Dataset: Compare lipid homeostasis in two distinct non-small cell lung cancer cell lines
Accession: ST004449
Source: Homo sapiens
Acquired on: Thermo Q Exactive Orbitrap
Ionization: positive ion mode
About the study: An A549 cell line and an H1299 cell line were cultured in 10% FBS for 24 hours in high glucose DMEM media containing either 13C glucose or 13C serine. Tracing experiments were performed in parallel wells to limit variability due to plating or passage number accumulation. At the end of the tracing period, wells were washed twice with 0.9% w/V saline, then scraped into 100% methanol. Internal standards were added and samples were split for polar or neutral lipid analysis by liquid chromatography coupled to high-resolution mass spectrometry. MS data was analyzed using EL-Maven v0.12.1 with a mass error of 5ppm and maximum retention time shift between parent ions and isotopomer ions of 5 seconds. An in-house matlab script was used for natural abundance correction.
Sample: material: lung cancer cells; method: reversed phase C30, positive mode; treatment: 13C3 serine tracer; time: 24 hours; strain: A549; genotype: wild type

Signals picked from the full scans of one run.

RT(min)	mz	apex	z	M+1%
14.88	673.5879	2.0e5	-	-
15.01	450.3575	2.6e5	-	-
15.01	795.5881	1.4e5	-	-
15.02	674.6197	2.0e5	-	-
15.02	448.4356	1.8e5	-	-
15.03	538.3211	4.1e5	1	33
15.03	748.5493	1.4e5	1	60
15.08	478.3877	3.9e5	-	-
15.09	383.3308	3.7e5	-	-
15.11	434.2747	1.4e5	-	-
15.12	486.4302	4.2e5	1	40
15.19	404.4094	1.5e5	-	-
15.35	776.5790	1.8e5	1	67
15.40	377.2834	3.3e5	1	36
15.40	497.3989	2.9e5	1	53
15.40	774.5643	2.3e5	1	46
15.40	379.2993	2.2e5	-	-
15.40	419.3306	2.1e5	1	39
15.40	267.1741	1.7e5	-	-
15.41	602.5140	1.4e5	1	56
15.48	879.2843	4.7e5	1	51
15.48	850.2509	3.9e5	-	-
15.48	878.2835	3.8e5	-	-
15.48	851.2521	3.7e5	-	-
15.50	852.2502	3.2e5	1	54
15.56	834.6211	1.5e5	1	48
15.56	1432.1107	1.4e5	1	87
15.56	644.5807	1.4e5	-	-
15.56	673.5288	1.4e5	-	-
15.60	427.3780	3.7e5	1	26
15.61	367.3762	4.1e5	-	-
15.63	643.5770	2.4e5	-	-
15.67	383.3305	1.9e5	-	-
15.69	566.5139	3.1e5	1	36
15.73	574.3163	4.6e5	1	47
15.75	748.5493	1.7e5	1	49
15.76	457.4039	3.6e5	1	29
15.76	562.5191	2.1e5	-	-
15.76	397.3462	1.9e5	1	30
15.82	722.4905	2.0e5	-	-
15.83	641.3030	2.0e5	-	-
15.86	381.3148	2.4e5	-	-
15.86	808.6069	1.7e5	1	73
15.86	462.3060	1.4e5	-	-
15.92	726.6521	4.0e5	-	-
15.93	676.5474	1.8e5	1	53
15.95	544.4569	1.7e5	-	-
15.97	834.5399	3.1e5	1	63
15.97	840.5714	2.6e5	1	44
15.99	777.5832	1.5e5	-	-
16.03	493.4079	2.1e5	-	-
16.03	385.3463	1.8e5	-	-
16.04	388.3782	2.6e5	-	-
16.06	449.2937	4.7e5	-	-
16.06	447.3466	2.3e5	-	-
16.06	420.2953	2.1e5	-	-
16.10	582.5454	2.6e5	-	-
16.10	796.5243	2.2e5	-	-
16.10	798.5376	1.5e5	-	-
16.12	696.5532	1.8e5	-	-
16.13	852.6238	4.2e5	-	-
16.14	770.5092	1.5e5	-	-
16.16	672.5261	1.6e5	-	-
16.17	695.5477	3.8e5	-	-
16.17	771.7073	1.9e5	-	-
16.17	853.6296	1.9e5	-	-
16.19	619.6126	4.3e5	-	-
16.19	674.6192	2.3e5	1	56
16.19	358.3099	2.2e5	1	37
16.19	808.6061	1.8e5	1	60
16.19	384.2950	1.6e5	-	-
16.22	982.8907	3.1e5	-	-
16.23	640.6318	3.7e5	-	-
16.23	520.4359	1.7e5	-	-
16.23	696.6980	1.5e5	-	-
16.27	803.5989	1.7e5	-	-
16.32	924.2698	4.8e5	-	-
16.32	952.3013	3.9e5	1	75
16.32	645.6289	3.3e5	-	-
16.32	564.4292	3.2e5	1	51
16.32	777.5830	3.1e5	-	-
16.32	802.5942	1.8e5	-	-
16.32	862.5707	1.4e5	-	-
16.33	925.2706	4.9e5	1	74
16.43	740.6666	1.4e5	-	-
16.45	705.5250	2.6e5	-	-
16.46	810.5403	2.0e5	-	-
16.46	706.5931	1.7e5	-	-
16.48	646.6329	1.8e5	-	-
16.49	820.5245	2.2e5	1	66
16.49	739.6003	1.6e5	-	-
16.49	893.6091	1.4e5	-	-
16.50	652.4491	1.4e5	-	-
16.52	513.5369	2.7e5	1	44
16.52	862.6518	2.2e5	-	-
16.52	900.7107	1.5e5	-	-
16.52	854.6452	1.4e5	-	-
16.53	705.5905	4.3e5	-	-
16.53	708.6969	3.1e5	-	-
16.53	793.6926	2.8e5	1	46
